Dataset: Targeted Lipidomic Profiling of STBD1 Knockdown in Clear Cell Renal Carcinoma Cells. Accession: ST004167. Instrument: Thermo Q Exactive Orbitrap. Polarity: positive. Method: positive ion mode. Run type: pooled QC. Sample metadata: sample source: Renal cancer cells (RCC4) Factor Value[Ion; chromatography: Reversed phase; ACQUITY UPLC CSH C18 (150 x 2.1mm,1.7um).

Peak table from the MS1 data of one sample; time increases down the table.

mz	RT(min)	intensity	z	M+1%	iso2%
808.5139	7.09	4.9e4	-	-	-
1231.7637	7.09	4.3e4	1	69	-
675.4233	7.09	3.8e4	-	-	-
595.4186	7.09	3.7e4	-	-	-
599.5039	7.12	3.0e5	1	36	-
881.5151	7.12	1.2e5	-	-	-
876.5596	7.12	1.0e5	1	47	-
576.5075	7.12	8.3e4	-	-	-
903.4978	7.12	7.4e4	-	-	-
879.4979	7.12	5.1e4	-	-	-
860.5378	7.12	5.1e4	-	-	-
835.5326	7.14	9.8e4	-	-	-
857.5155	7.14	9.0e4	1	51	-
834.5285	7.14	7.4e4	-	-	-
801.5986	7.17	1.4e5	1	68	-
495.5257	7.20	1.2e5	-	-	-
438.5036	7.20	1.2e5	-	-	-
794.4925	7.20	1.1e5	-	-	-
880.5854	7.20	7.2e4	-	-	-
512.4163	7.20	5.6e4	-	-	-
298.2457	7.20	5.0e4	-	-	-
389.4927	7.20	4.1e4	-	-	-
343.2476	7.20	4.0e4	-	-	-
534.4859	7.23	8.7e5	1	38	5
907.5309	7.23	6.9e5	1	49	14
902.5757	7.23	6.5e5	1	54	16
885.5491	7.23	5.2e5	1	64	15
929.5131	7.23	4.0e5	1	61	19
874.5574	7.23	1.9e5	1	51	-
700.5179	7.23	1.1e5	1	42	-
556.5118	7.23	9.6e4	-	-	-
997.5011	7.23	9.5e4	1	69	-
256.2632	7.23	9.2e4	-	-	-
665.5115	7.23	9.1e4	-	-	-
776.5199	7.23	6.3e4	-	-	-
923.4979	7.23	6.2e4	-	-	-
614.4839	7.23	4.8e4	-	-	-
659.5128	7.23	4.5e4	-	-	-
1065.4884	7.23	4.4e4	-	-	-
584.4733	7.23	3.8e4	-	-	-
523.4719	7.23	3.8e4	-	-	-
726.5043	7.25	4.6e5	1	34	-
754.5373	7.25	4.2e5	1	36	-
512.5435	7.25	2.7e5	-	-	-
575.5036	7.25	2.1e5	-	-	-
511.5040	7.25	1.6e5	-	-	-
738.5649	7.25	1.2e5	1	25	-
482.4053	7.25	1.1e5	-	-	-
792.5550	7.25	9.4e4	1	74	-
407.3328	7.25	8.1e4	-	-	-
734.4961	7.25	7.0e4	-	-	-
440.2168	7.25	5.3e4	-	-	-
270.2425	7.25	5.0e4	-	-	-
990.1870	7.25	4.9e4	-	-	-
246.2426	7.25	4.8e4	-	-	-
784.4621	7.25	4.3e4	-	-	-
742.5383	7.25	4.3e4	-	-	-
987.4709	7.25	3.9e4	-	-	-
760.5474	7.25	3.8e4	-	-	-
228.1048	7.25	3.8e4	-	-	-
422.3028	7.25	3.7e4	-	-	-
742.4796	7.25	3.7e4	1	52	-
283.2631	7.25	3.7e4	-	-	-
698.4992	7.28	6.7e5	1	48	-
681.4722	7.28	3.7e5	1	42	-
703.4545	7.28	2.5e5	1	44	-
768.5782	7.28	2.5e5	-	-	-
528.4986	7.28	2.5e5	1	48	-
782.5932	7.28	2.3e5	1	48	-
651.5351	7.28	2.2e5	1	48	-
547.3998	7.28	1.9e5	-	-	-
654.5299	7.28	1.8e5	-	-	-
719.4283	7.28	1.2e5	-	-	-
741.5515	7.28	7.1e4	-	-	-
933.5461	7.28	6.6e4	-	-	-
325.2736	7.28	4.9e4	-	-	-
313.2372	7.28	4.1e4	-	-	-
672.5413	7.31	2.7e5	1	38	-
686.1820	7.31	2.5e5	1	63	51
677.5593	7.33	4.8e5	1	43	9
699.5411	7.33	1.3e5	1	40	-
762.5069	7.33	8.7e4	1	48	-
425.1975	7.33	4.9e4	-	-	-
858.4828	7.36	5.4e5	1	65	32
928.5589	7.36	1.7e5	1	86	35
942.5763	7.36	1.6e5	1	84	33
707.3828	7.36	1.3e5	1	41	-
573.3098	7.36	1.1e5	1	54	-
863.4383	7.36	9.1e4	-	-	-
899.5094	7.36	8.9e4	1	84	-
914.5459	7.36	7.8e4	1	62	-
885.4951	7.36	6.5e4	1	53	-
601.5195	7.39	1.7e5	1	43	-
613.6246	7.39	1.3e5	1	38	-
883.5313	7.39	5.9e4	-	-	-
861.5493	7.39	4.7e4	-	-	-
905.5135	7.39	4.0e4	1	55	-
626.2159	7.41	2.0e5	1	57	38
538.5200	7.41	1.2e5	1	37	-
662.4756	7.44	4.0e4	1	30	-
